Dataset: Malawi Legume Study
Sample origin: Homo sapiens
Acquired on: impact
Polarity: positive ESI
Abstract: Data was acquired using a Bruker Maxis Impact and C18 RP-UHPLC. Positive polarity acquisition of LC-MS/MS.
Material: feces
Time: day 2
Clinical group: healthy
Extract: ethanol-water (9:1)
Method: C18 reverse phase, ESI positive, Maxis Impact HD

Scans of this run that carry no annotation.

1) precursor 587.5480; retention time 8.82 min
(80.9539, 10%)
(162.9876, 5%)
(164.1497, 7%)
(169.0769, 6%)
(184.8923, 10%)
(215.1514, 5%)
(234.1957, 6%)
(237.8686, 6%)
(299.1444, 5%)
(300.1534, 5%)
(352.7989, 9%)
(482.1293, 6%)
(582.8801, 5%)
(587.5548, 100%)

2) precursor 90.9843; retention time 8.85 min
(88.0121, 100%)

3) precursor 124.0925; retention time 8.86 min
(84.0545, 1%)
(115.9630, 1%)
(116.9790, 1%)
(121.9680, 1%)
(124.0931, 100%)

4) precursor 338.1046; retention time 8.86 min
(181.0344, 58%)
(184.8924, 100%)
(198.0276, 81%)
(200.9641, 87%)
(205.1917, 61%)
(237.1254, 52%)
(254.1173, 65%)
(272.8742, 81%)
(277.1443, 58%)
(278.1799, 90%)

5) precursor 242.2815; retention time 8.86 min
(127.0446, 29%)
(155.9013, 54%)
(184.8932, 100%)

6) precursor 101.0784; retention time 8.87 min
(89.0114, 7%)
(98.0151, 7%)
(101.0770, 100%)

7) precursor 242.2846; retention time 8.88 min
(85.1064, 100%)
(90.9829, 44%)
(107.9728, 96%)
(173.0885, 68%)
(184.8957, 32%)
(186.0724, 50%)

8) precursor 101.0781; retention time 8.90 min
(98.0145, 11%)
(101.0773, 100%)

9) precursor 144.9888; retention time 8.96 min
(121.9717, 100%)
(123.9723, 5%)
(131.9679, 13%)
(144.9870, 31%)

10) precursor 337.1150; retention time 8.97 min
(154.1476, 100%)
(167.9252, 49%)
(169.0437, 51%)
(200.9590, 49%)
(222.8988, 83%)
(227.2079, 38%)
(268.9955, 53%)
(269.8760, 64%)
(293.0037, 34%)
(314.0560, 49%)
(335.3085, 45%)

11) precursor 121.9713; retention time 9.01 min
(82.0716, 9%)
(83.0670, 9%)
(91.0618, 14%)
(94.0713, 9%)
(103.9581, 8%)
(110.0129, 8%)
(116.9797, 9%)
(121.9709, 100%)

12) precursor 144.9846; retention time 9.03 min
(85.0467, 4%)
(121.9719, 100%)
(123.9699, 4%)
(131.9666, 13%)
(144.9878, 28%)

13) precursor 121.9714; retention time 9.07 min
(82.0714, 13%)
(121.9705, 100%)

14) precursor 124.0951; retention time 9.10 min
(83.0683, 5%)
(107.0659, 3%)
(124.0927, 100%)

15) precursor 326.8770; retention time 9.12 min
(90.9829, 100%)
(111.0844, 8%)
(158.9680, 57%)
(169.1308, 8%)
(189.0159, 8%)
(190.9021, 20%)
(192.8737, 7%)
(199.8972, 7%)
(216.9272, 7%)
(235.8971, 7%)
(245.8733, 7%)
(263.8875, 7%)
(281.9005, 9%)
(284.2997, 10%)

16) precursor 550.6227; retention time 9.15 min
(82.9503, 3%)
(87.0509, 4%)
(207.7838, 3%)
(216.9245, 6%)
(226.9532, 4%)
(246.9843, 3%)
(284.8188, 3%)
(298.3521, 9%)
(347.0076, 6%)
(520.4127, 3%)
(547.3871, 7%)
(548.3874, 4%)
(548.5803, 4%)
(550.6302, 100%)

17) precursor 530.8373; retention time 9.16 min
(80.9551, 5%)
(82.9529, 6%)
(90.9814, 8%)
(130.1064, 6%)
(135.0052, 5%)
(158.9703, 7%)
(184.8959, 7%)
(190.9083, 14%)
(191.9082, 6%)
(226.9539, 100%)
(362.9176, 8%)
(363.9909, 7%)
(482.7671, 6%)
(525.9077, 6%)

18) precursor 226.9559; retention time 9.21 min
(90.9831, 100%)
(116.9775, 4%)
(117.9828, 10%)
(119.9517, 7%)
(119.9763, 5%)
(135.9968, 5%)
(142.9863, 4%)
(158.9697, 33%)
(161.9652, 4%)
(169.0768, 5%)
(187.0932, 4%)
(191.1727, 4%)
(197.1024, 4%)
(210.9247, 5%)

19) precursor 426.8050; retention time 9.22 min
(90.9830, 100%)
(158.9642, 16%)
(184.8932, 16%)
(190.9050, 13%)
(208.9102, 10%)
(226.9542, 25%)
(232.1812, 8%)
(242.8544, 10%)
(252.8844, 11%)
(258.8850, 9%)
(284.8139, 9%)
(336.3339, 8%)
(342.7641, 8%)
(360.8616, 7%)

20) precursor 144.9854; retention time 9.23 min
(116.9821, 2%)
(118.9689, 2%)
(121.9710, 100%)
(122.9719, 3%)
(123.9704, 9%)
(131.9670, 20%)
(144.9866, 24%)

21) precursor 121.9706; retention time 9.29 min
(103.9545, 7%)
(105.0718, 6%)
(121.9719, 100%)

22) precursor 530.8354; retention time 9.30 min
(80.9536, 5%)
(90.9847, 37%)
(158.9689, 48%)
(159.9625, 6%)
(190.9044, 9%)
(191.0203, 6%)
(200.9561, 9%)
(226.9556, 100%)
(227.9607, 6%)
(235.9653, 5%)
(243.1648, 6%)
(380.8293, 6%)
(394.8629, 7%)
(396.8927, 6%)

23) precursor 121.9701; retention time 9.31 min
(121.0747, 15%)
(121.9397, 21%)
(121.9712, 100%)
(122.0785, 43%)
(122.1017, 13%)

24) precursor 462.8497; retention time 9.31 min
(90.9837, 64%)
(99.0498, 9%)
(129.9907, 7%)
(135.0076, 14%)
(158.9682, 67%)
(226.9549, 100%)
(227.9594, 14%)
(252.8683, 7%)
(282.8364, 7%)
(350.8038, 10%)
(350.8445, 10%)
(351.3257, 7%)
(352.8160, 10%)
(442.8185, 8%)

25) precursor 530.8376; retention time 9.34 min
(90.9849, 8%)
(158.9699, 25%)
(184.9003, 6%)
(190.9075, 8%)
(191.9060, 8%)
(192.8970, 5%)
(225.9547, 5%)
(226.9560, 100%)
(294.9370, 8%)
(325.0358, 4%)
(326.8593, 4%)
(365.1007, 4%)
(448.4086, 4%)
(466.2381, 5%)

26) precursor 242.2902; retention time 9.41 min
(85.1108, 10%)
(90.9828, 6%)
(106.9458, 4%)
(200.0287, 5%)
(223.8823, 7%)
(242.2890, 100%)

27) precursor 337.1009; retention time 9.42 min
(125.9843, 5%)
(269.8750, 6%)
(270.9799, 6%)
(275.1782, 4%)
(322.3218, 5%)
(335.1490, 4%)
(335.2507, 6%)
(337.1049, 100%)

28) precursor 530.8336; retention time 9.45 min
(90.9819, 24%)
(158.9694, 36%)
(226.9140, 4%)
(226.9555, 100%)
(227.9565, 16%)
(278.9920, 5%)
(298.9859, 5%)
(336.9668, 4%)
(362.8903, 4%)
(362.9191, 5%)
(365.1682, 4%)
(379.9238, 4%)
(392.9358, 4%)
(465.0039, 5%)

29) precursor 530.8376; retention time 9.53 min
(90.9835, 23%)
(104.0159, 3%)
(145.8660, 3%)
(158.9661, 15%)
(226.9547, 100%)
(262.9502, 3%)
(282.8156, 4%)
(284.8161, 3%)
(362.8907, 3%)
(362.9259, 5%)
(372.2533, 4%)
(393.0425, 3%)
(404.9539, 3%)
(461.0069, 3%)

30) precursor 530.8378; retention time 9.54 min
(90.9834, 18%)
(109.1044, 2%)
(155.9445, 3%)
(158.9690, 17%)
(190.9062, 2%)
(200.9572, 3%)
(226.9544, 100%)
(228.9597, 2%)
(284.8360, 3%)
(316.7634, 2%)
(326.8821, 5%)
(362.9266, 3%)
(395.1432, 2%)
(446.9668, 2%)

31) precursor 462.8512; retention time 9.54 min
(90.9842, 33%)
(123.1063, 6%)
(146.9143, 5%)
(158.9367, 12%)
(158.9689, 52%)
(207.0229, 5%)
(226.9556, 100%)
(241.0487, 6%)
(245.0086, 5%)
(327.1885, 8%)
(350.9642, 5%)
(352.8062, 9%)
(374.0936, 7%)
(378.9909, 6%)

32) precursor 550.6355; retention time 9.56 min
(83.0917, 4%)
(90.9841, 4%)
(158.9713, 3%)
(216.9216, 7%)
(226.9561, 2%)
(243.9405, 7%)
(298.3516, 9%)
(300.7912, 3%)
(315.2980, 3%)
(416.9676, 3%)
(476.1150, 7%)
(486.2411, 2%)
(547.3821, 3%)
(550.6279, 100%)

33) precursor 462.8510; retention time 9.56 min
(80.9526, 6%)
(90.9834, 64%)
(91.0158, 8%)
(135.0079, 5%)
(145.0057, 4%)
(158.9673, 77%)
(165.0932, 4%)
(172.9779, 4%)
(186.1293, 4%)
(226.9550, 100%)
(232.0911, 5%)
(256.9752, 11%)
(268.9336, 4%)
(461.2867, 6%)

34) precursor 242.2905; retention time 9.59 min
(85.1087, 100%)
(107.9750, 87%)
(127.0316, 29%)
(133.9781, 36%)
(134.0928, 51%)
(175.9595, 25%)
(182.9630, 27%)
(184.0921, 36%)

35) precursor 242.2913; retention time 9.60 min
(85.1080, 5%)
(90.9838, 11%)
(107.9579, 7%)
(107.9741, 16%)
(124.0933, 3%)
(128.9606, 4%)
(158.9689, 6%)
(242.2889, 100%)

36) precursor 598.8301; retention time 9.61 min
(90.9829, 22%)
(158.9709, 50%)
(184.8917, 10%)
(226.9228, 7%)
(226.9545, 100%)
(282.9017, 7%)
(294.9428, 14%)
(309.1847, 8%)
(362.8716, 9%)
(362.9266, 37%)
(395.0076, 7%)
(430.9161, 7%)
(461.1946, 8%)
(596.6142, 8%)

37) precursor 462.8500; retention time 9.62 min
(90.9834, 100%)
(148.9837, 8%)
(158.9402, 11%)
(158.9686, 85%)
(190.9094, 7%)
(200.9215, 6%)
(200.9571, 6%)
(226.9538, 77%)
(242.8465, 7%)
(257.9355, 6%)
(268.9597, 8%)
(310.8990, 6%)
(313.1570, 7%)
(323.0426, 7%)

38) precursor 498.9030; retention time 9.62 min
(90.9855, 27%)
(140.0704, 7%)
(158.9681, 42%)
(184.8917, 9%)
(190.9014, 5%)
(226.9545, 100%)
(228.9597, 9%)
(233.1134, 5%)
(276.9948, 5%)
(294.9398, 11%)
(295.9109, 6%)
(362.9272, 12%)
(495.5285, 6%)
(496.2582, 5%)

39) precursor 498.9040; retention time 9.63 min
(80.9537, 6%)
(90.9840, 24%)
(101.0688, 6%)
(151.1063, 7%)
(158.9675, 28%)
(184.8963, 9%)
(226.9533, 100%)
(228.9573, 7%)
(284.8120, 7%)
(294.9431, 12%)
(362.9296, 31%)
(366.9624, 5%)
(453.1319, 7%)
(496.3322, 7%)

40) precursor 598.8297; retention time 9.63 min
(90.9826, 20%)
(140.0698, 7%)
(158.9671, 10%)
(159.9718, 8%)
(163.0039, 8%)
(175.0322, 7%)
(184.8944, 10%)
(191.0299, 8%)
(200.9438, 10%)
(226.9546, 100%)
(233.9165, 8%)
(294.9402, 27%)
(362.9264, 13%)
(364.9266, 10%)

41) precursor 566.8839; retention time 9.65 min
(90.9831, 28%)
(158.9688, 29%)
(226.9548, 100%)
(227.1159, 8%)
(294.9418, 26%)
(310.3038, 9%)
(326.8807, 12%)
(327.3431, 8%)
(362.8720, 9%)
(362.9277, 43%)
(430.9157, 43%)
(431.9065, 9%)
(498.9707, 10%)
(565.3386, 12%)

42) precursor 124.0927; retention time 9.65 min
(83.0670, 2%)
(84.0550, 1%)
(98.0793, 1%)
(124.0924, 100%)

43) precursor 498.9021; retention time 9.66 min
(90.9848, 22%)
(158.9685, 31%)
(159.9718, 4%)
(162.0578, 4%)
(184.8921, 5%)
(189.0214, 4%)
(226.9551, 100%)
(226.9919, 4%)
(294.9531, 4%)
(332.0362, 4%)
(362.2457, 4%)
(362.9266, 15%)
(457.2788, 4%)
(458.9897, 4%)

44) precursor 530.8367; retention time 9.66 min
(90.9844, 26%)
(158.9689, 34%)
(162.8248, 3%)
(206.8914, 5%)
(226.8230, 3%)
(226.9537, 100%)
(227.9587, 10%)
(255.0797, 3%)
(294.0736, 4%)
(301.1155, 4%)
(305.9978, 4%)
(317.0009, 4%)
(395.9021, 4%)
(400.9983, 4%)

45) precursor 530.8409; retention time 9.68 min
(90.9839, 27%)
(141.0567, 3%)
(158.9269, 3%)
(158.9699, 37%)
(174.9610, 4%)
(177.0531, 4%)
(189.0177, 4%)
(217.9557, 5%)
(226.9261, 8%)
(226.9548, 100%)
(227.9557, 4%)
(265.9120, 3%)
(276.9577, 3%)
(362.9185, 3%)

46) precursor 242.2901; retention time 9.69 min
(81.0763, 2%)
(90.9840, 4%)
(107.9722, 16%)
(175.0403, 2%)
(242.2862, 100%)

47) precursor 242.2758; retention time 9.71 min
(85.1101, 22%)
(90.9820, 100%)
(106.9535, 24%)
(107.9720, 52%)
(138.0570, 22%)
(154.1276, 19%)
(173.0122, 20%)
(175.0374, 27%)
(175.0598, 15%)
(175.9542, 31%)
(184.8821, 15%)
(201.0875, 23%)
(240.1340, 18%)

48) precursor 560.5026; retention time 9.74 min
(90.9842, 15%)
(158.9686, 25%)
(184.9908, 5%)
(200.9610, 7%)
(219.9383, 4%)
(226.9518, 18%)
(287.8250, 3%)
(322.9719, 3%)
(328.9724, 4%)
(422.9547, 4%)
(429.1537, 3%)
(493.3795, 3%)
(530.8455, 3%)
(560.4985, 100%)

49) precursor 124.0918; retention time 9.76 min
(83.0683, 1%)
(84.0727, 2%)
(124.0929, 100%)

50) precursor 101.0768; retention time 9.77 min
(100.0809, 11%)
(100.1183, 4%)
(100.5256, 10%)
(101.0777, 100%)

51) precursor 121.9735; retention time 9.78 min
(80.0573, 10%)
(103.9574, 9%)
(121.9726, 100%)

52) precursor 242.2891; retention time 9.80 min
(85.1057, 3%)
(107.9735, 11%)
(176.0689, 3%)
(185.1245, 3%)
(197.9985, 3%)
(201.1188, 3%)
(224.1211, 3%)
(228.8859, 3%)
(238.8815, 2%)
(242.2871, 100%)

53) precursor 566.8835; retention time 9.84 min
(90.9845, 25%)
(158.9691, 36%)
(172.9914, 7%)
(226.9552, 100%)
(264.2716, 14%)
(282.2807, 8%)
(294.9279, 8%)
(294.9546, 10%)
(296.8687, 7%)
(312.3227, 9%)
(362.9279, 47%)
(430.9191, 14%)
(430.9723, 8%)
(497.0181, 8%)

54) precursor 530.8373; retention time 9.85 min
(90.9836, 13%)
(128.9609, 5%)
(158.9682, 38%)
(163.0004, 3%)
(226.9547, 100%)
(227.9624, 6%)
(256.9672, 4%)
(264.9294, 3%)
(325.9416, 3%)
(352.8032, 3%)
(404.8570, 3%)
(450.9959, 3%)
(468.2365, 4%)
(473.3627, 3%)

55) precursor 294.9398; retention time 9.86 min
(90.9829, 100%)
(91.9857, 3%)
(137.0625, 3%)
(158.9674, 69%)
(166.0708, 3%)
(182.8999, 2%)
(209.1060, 2%)
(210.9829, 3%)
(226.9549, 74%)
(226.9958, 2%)
(228.9896, 2%)
(293.1649, 3%)

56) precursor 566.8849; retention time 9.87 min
(90.9840, 17%)
(158.9702, 39%)
(226.9564, 100%)
(282.2724, 7%)
(294.9398, 9%)
(295.9078, 8%)
(310.3142, 12%)
(362.8762, 7%)
(362.9267, 41%)
(391.3513, 6%)
(430.9118, 24%)
(435.0689, 6%)
(546.5234, 7%)
(547.5227, 7%)

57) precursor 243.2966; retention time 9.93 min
(90.9811, 22%)
(91.9434, 29%)
(107.9706, 100%)
(160.0533, 17%)
(177.9617, 21%)
(221.0058, 21%)
(225.1253, 18%)
(227.0916, 25%)
(240.2762, 15%)

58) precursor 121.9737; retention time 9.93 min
(82.9431, 5%)
(121.9719, 100%)

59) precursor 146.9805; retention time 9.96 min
(121.9709, 6%)
(122.9722, 4%)
(123.9699, 100%)
(133.9641, 12%)
(146.9819, 14%)

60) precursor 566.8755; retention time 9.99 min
(90.9842, 37%)
(158.9701, 40%)
(163.0012, 9%)
(226.9548, 100%)
(294.9419, 35%)
(296.9766, 8%)
(310.3124, 7%)
(327.3064, 8%)
(362.9270, 69%)
(363.9307, 20%)
(430.8815, 10%)
(430.9177, 46%)
(432.8981, 7%)
(564.6025, 9%)

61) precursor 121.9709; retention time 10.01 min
(86.0552, 8%)
(121.9708, 100%)

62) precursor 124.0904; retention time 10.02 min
(82.0746, 1%)
(83.0709, 3%)
(107.0687, 1%)
(119.0557, 2%)
(122.0887, 1%)
(124.0930, 100%)

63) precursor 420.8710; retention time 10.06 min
(90.9836, 30%)
(158.9713, 12%)
(216.9248, 100%)
(218.9193, 12%)
(221.0623, 22%)
(226.9599, 37%)
(252.9665, 10%)
(283.0017, 11%)
(284.8187, 12%)
(286.9934, 23%)
(321.1502, 10%)
(322.1491, 14%)
(354.9797, 16%)
(419.2283, 13%)

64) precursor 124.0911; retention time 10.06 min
(83.0658, 1%)
(84.0713, 1%)
(106.0570, 1%)
(124.0928, 100%)

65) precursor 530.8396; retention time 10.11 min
(90.9835, 12%)
(132.9927, 3%)
(158.9684, 27%)
(185.0208, 2%)
(201.0000, 3%)
(226.8579, 3%)
(226.9546, 100%)
(227.9664, 3%)
(235.9704, 3%)
(256.9634, 4%)
(270.9821, 3%)
(294.9462, 4%)
(295.9478, 2%)
(514.5156, 3%)

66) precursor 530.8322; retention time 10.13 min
(90.9831, 21%)
(158.9705, 12%)
(226.9157, 2%)
(226.9535, 100%)
(227.9598, 4%)
(254.9574, 2%)
(256.9432, 2%)
(362.9225, 6%)
(458.9909, 3%)

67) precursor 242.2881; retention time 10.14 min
(85.1083, 9%)
(90.9802, 6%)
(99.1230, 5%)
(107.9728, 22%)
(133.9812, 3%)
(146.0826, 4%)
(156.1868, 5%)
(158.9745, 4%)
(175.0267, 4%)
(175.0410, 6%)
(184.1022, 5%)
(198.9541, 3%)
(207.1316, 3%)
(242.2874, 100%)

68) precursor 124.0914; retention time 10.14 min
(83.0681, 1%)
(107.0679, 1%)
(124.0925, 100%)

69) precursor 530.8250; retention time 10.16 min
(90.9826, 20%)
(108.9939, 3%)
(135.0069, 4%)
(158.9690, 26%)
(226.9552, 100%)
(227.9603, 4%)
(277.9561, 2%)
(294.9495, 3%)
(323.8247, 3%)
(354.9513, 2%)
(394.9349, 3%)
(395.0082, 3%)
(515.5491, 2%)
(528.2880, 3%)

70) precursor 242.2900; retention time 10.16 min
(85.1042, 5%)
(107.9730, 13%)
(113.1391, 2%)
(127.1541, 2%)
(151.0105, 2%)
(151.9874, 2%)
(172.9830, 2%)
(181.2012, 2%)
(184.9870, 3%)
(186.1043, 1%)
(203.0068, 2%)
(224.1597, 2%)
(225.0983, 1%)
(242.2872, 100%)

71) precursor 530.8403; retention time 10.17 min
(90.9845, 29%)
(101.0610, 2%)
(158.9649, 14%)
(188.9552, 2%)
(217.1282, 3%)
(226.9276, 6%)
(226.9545, 100%)
(227.9538, 3%)
(258.9756, 3%)
(294.9411, 4%)
(326.8751, 2%)
(362.9262, 4%)
(393.0650, 3%)
(418.9937, 3%)

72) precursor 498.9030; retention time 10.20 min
(90.9838, 23%)
(101.0783, 3%)
(158.9050, 3%)
(158.9677, 19%)
(163.0051, 4%)
(163.0624, 3%)
(184.8939, 4%)
(226.9538, 100%)
(227.9544, 3%)
(294.9421, 4%)
(362.9240, 19%)
(363.9423, 4%)
(365.9684, 3%)
(430.9198, 4%)

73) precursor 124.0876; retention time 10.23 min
(83.0657, 90%)
(84.0529, 95%)
(107.0672, 100%)

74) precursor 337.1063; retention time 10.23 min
(132.9916, 3%)
(135.0105, 7%)
(168.9727, 3%)
(169.0358, 3%)
(170.0423, 6%)
(267.1164, 4%)
(335.1815, 12%)
(335.3123, 3%)
(337.1050, 100%)

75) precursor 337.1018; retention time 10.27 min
(91.9858, 55%)
(152.0510, 100%)
(155.0095, 91%)
(169.0366, 73%)
(201.0452, 58%)
(226.9501, 79%)
(249.0652, 55%)
(254.1205, 61%)
(279.1548, 67%)
(321.3247, 88%)
(334.9100, 67%)
(335.0591, 73%)
(335.1108, 48%)
(335.2189, 70%)

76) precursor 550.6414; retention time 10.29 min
(148.9433, 16%)
(156.0254, 18%)
(201.0177, 16%)
(226.9507, 51%)
(243.9466, 23%)
(282.2834, 19%)
(298.3482, 100%)
(299.3490, 21%)
(337.8559, 18%)
(433.3145, 22%)
(468.9892, 17%)
(486.8004, 20%)
(531.3452, 29%)
(547.0994, 22%)

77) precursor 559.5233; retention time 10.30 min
(90.9828, 41%)
(158.9681, 67%)
(218.9240, 21%)
(226.9330, 34%)
(226.9602, 100%)
(238.8843, 19%)
(353.8057, 26%)
(354.8866, 24%)
(362.9384, 19%)
(420.8799, 31%)
(430.9290, 18%)
(490.9450, 24%)
(542.5571, 21%)
(557.5245, 22%)

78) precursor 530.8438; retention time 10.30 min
(90.9839, 19%)
(124.0590, 3%)
(158.9430, 2%)
(158.9705, 21%)
(182.9003, 3%)
(226.9552, 100%)
(227.0529, 3%)
(258.9562, 3%)
(294.9520, 3%)
(325.2216, 3%)
(353.8378, 2%)
(362.9263, 12%)
(415.2960, 2%)
(460.1419, 3%)

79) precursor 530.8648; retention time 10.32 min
(90.9838, 25%)
(158.9689, 36%)
(183.0015, 3%)
(190.9017, 5%)
(191.0346, 7%)
(200.9583, 7%)
(226.9541, 100%)
(227.9670, 7%)
(270.9855, 3%)
(307.9731, 4%)
(329.1209, 4%)
(363.9251, 5%)
(486.9467, 5%)
(527.4000, 3%)

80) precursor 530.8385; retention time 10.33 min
(90.9843, 45%)
(91.9858, 4%)
(132.9865, 4%)
(158.9695, 50%)
(226.9564, 100%)
(227.9554, 9%)
(228.9582, 5%)
(252.8852, 6%)
(256.9720, 4%)
(259.0645, 4%)
(261.0796, 4%)
(294.9427, 6%)
(362.2849, 4%)
(392.9641, 5%)

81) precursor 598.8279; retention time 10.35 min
(90.9855, 11%)
(120.9936, 4%)
(158.9693, 36%)
(226.9544, 100%)
(276.9373, 5%)
(294.9417, 12%)
(298.9278, 4%)
(330.0036, 7%)
(336.9153, 5%)
(362.9245, 36%)
(404.9215, 5%)
(430.9244, 10%)
(556.9733, 5%)
(596.1813, 5%)

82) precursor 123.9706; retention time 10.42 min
(83.0675, 15%)
(84.0882, 14%)
(123.9694, 100%)

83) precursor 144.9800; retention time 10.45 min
(121.9715, 100%)
(123.9685, 8%)
(131.9656, 11%)

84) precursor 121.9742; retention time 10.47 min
(121.9715, 100%)
(122.0803, 9%)
(122.1033, 24%)

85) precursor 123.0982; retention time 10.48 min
(83.0647, 14%)
(84.0847, 4%)
(93.1166, 9%)
(107.0492, 5%)
(123.0978, 100%)

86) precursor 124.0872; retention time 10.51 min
(83.0690, 100%)
(84.0623, 26%)
(84.0892, 30%)
(117.9804, 27%)
